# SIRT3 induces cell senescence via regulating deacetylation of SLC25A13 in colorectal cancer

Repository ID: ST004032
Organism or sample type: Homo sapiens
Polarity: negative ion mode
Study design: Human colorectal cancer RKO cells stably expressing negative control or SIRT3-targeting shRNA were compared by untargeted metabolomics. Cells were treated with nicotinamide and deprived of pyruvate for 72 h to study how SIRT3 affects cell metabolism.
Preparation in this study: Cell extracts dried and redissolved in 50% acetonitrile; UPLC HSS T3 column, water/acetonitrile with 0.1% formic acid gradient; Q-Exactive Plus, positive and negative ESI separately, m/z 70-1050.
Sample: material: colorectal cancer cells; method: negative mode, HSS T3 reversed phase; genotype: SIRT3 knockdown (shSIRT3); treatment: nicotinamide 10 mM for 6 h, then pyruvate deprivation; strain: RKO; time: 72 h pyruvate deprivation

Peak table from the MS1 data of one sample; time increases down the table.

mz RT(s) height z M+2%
164.0561 263 2.8e6 1 -
89.0226 265 2.9e7 - -
89.0226 269 2.6e7 - -
214.8786 274 2.4e6 1 -
88.9862 283 1.8e7 - -
88.9862 296 2.0e7 - -
89.0226 301 2.9e7 - -
146.9368 305 2.3e6 - -
88.9862 313 1.6e7 - -
662.0997 314 3.6e6 1 5
89.0226 323 2.4e7 - -
88.9862 324 2.0e7 - -
611.1426 329 9.3e7 1 10
665.0613 329 1.1e7 1 28
664.0532 329 3.2e6 - -
306.0753 330 3.1e6 1 -
338.0652 330 2.9e6 1 4
89.0226 334 2.1e7 - -
146.9368 341 2.4e6 - -
146.9368 350 2.7e6 - -
190.9269 352 1.2e7 - -
307.8548 352 2.4e6 - -
89.0226 354 2.5e7 - -
214.8786 355 2.9e6 - -
146.9368 360 2.6e6 - -
146.9368 366 2.7e6 1 -
88.9862 368 1.9e7 - -
282.0833 369 1.0e7 1 1
89.0226 372 2.2e7 - -
146.9368 379 2.6e6 - -
383.1129 386 3.4e6 1 5
89.0225 388 2.5e7 - -
88.9862 388 2.4e7 - -
89.0226 391 2.1e7 - -
146.9368 392 2.7e6 - -
273.0718 399 3.3e6 1 -
227.0660 400 2.2e6 - -
89.0226 407 2.0e7 - -
146.9368 408 2.4e6 - -
88.9862 409 2.5e7 - -
